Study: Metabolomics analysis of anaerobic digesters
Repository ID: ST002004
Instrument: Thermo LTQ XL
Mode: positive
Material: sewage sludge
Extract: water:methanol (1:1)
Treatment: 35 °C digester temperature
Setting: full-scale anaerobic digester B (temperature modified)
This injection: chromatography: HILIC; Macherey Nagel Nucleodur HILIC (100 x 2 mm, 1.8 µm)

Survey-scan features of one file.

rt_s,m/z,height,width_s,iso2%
884,474.974,3.7e4,27,-
884,142.034,1.7e4,30,-
884,159.015,1.3e4,35,-
884,218.974,1.2e4,6,-
885,180.978,1.6e5,10,-
885,200.017,4.0e4,5,-
885,81.520,2.2e4,20,-
885,512.929,1.5e4,19,-
885,274.274,1.4e4,27,-
885,436.944,1.2e4,16,-
885,303.068,1.1e4,12,-
885,104.107,1.1e4,12,-
886,255.989,2.8e4,36,-
886,124.024,1.2e4,17,-
886,473.991,9.1e3,11,-
887,220.021,4.4e4,71,-
887,307.488,2.6e4,16,-
887,146.094,2.4e4,5,-
887,164.080,2.1e4,7,-
887,164.140,1.9e4,7,-
887,222.026,1.7e4,38,-
887,200.031,1.6e4,41,-
887,166.114,1.6e4,18,-
887,256.949,1.6e4,4,-
887,181.031,1.6e4,11,-
887,612.188,1.4e4,16,-
887,199.982,1.2e4,16,-
888,287.116,7.9e4,12,-
888,98.975,7.3e4,7,-
888,202.027,3.0e4,35,-
888,620.794,1.9e4,15,-
888,320.978,1.6e4,37,-
888,283.014,1.1e4,17,-
888,164.092,8.9e3,12,-
889,316.001,8.6e4,61,-
889,200.018,5.6e4,22,-
889,191.022,1.6e4,13,-
889,143.994,1.4e4,32,-
889,194.679,9.9e3,67,-
889,251.043,8.0e3,6,-
890,200.014,2.6e4,27,-
890,572.942,2.1e4,43,-
890,146.980,1.3e4,12,-
891,167.110,1.0e4,11,-
891,317.989,3.3e4,52,-
891,356.472,2.3e4,21,-
891,320.523,1.2e4,13,-
891,228.493,1.1e4,8,-
892,107.031,1.3e4,34,-
893,204.015,7.2e4,70,-
893,262.981,2.0e4,24,-
893,164.101,1.4e4,8,-
893,164.096,1.2e4,7,-
893,296.927,1.1e4,14,-
893,164.094,8.0e3,7,-
894,256.973,1.1e5,121,-
894,354.941,1.1e5,78,-
894,414.953,7.5e4,51,-
894,98.975,5.6e4,12,-
894,222.005,5.3e4,73,-
894,523.302,4.2e4,25,-
894,358.012,3.4e4,20,-
894,237.978,3.2e4,45,-
894,277.477,2.9e4,4,-
894,256.947,2.4e4,15,-
894,164.140,1.6e4,18,-
894,256.953,1.5e4,15,-
894,473.991,1.4e4,8,-
894,219.021,1.4e4,10,-
894,503.377,9.9e3,16,-
894,204.995,9.4e3,8,-
895,218.996,4.3e4,44,-
895,301.984,1.9e4,19,-
895,335.959,1.1e4,6,-
897,90.525,2.7e4,27,-
897,200.034,1.7e4,26,-
897,204.141,1.5e4,28,-
897,146.099,1.2e4,35,-
897,198.483,1.1e4,14,-
897,386.483,8.4e3,7,-
898,212.086,9.5e3,5,-
899,164.104,3.7e4,27,-
899,200.030,3.3e4,5,-
899,298.994,2.9e4,32,-
899,223.010,1.8e4,45,-
899,98.000,1.3e4,28,-
899,638.604,9.6e3,8,-
899,158.012,4.0e5,9,-
899,260.044,1.8e5,100,-
899,202.019,2.7e4,45,-
899,170.128,2.4e4,20,-
899,496.956,1.3e4,29,-
899,260.957,1.1e4,28,-
899,195.122,9.2e3,18,-
899,339.971,8.9e3,13,-
900,180.978,1.5e5,65,-
900,480.279,1.3e4,15,-
900,243.287,1.2e4,18,-
900,411.322,9.3e3,11,-
901,294.929,5.2e4,100,-
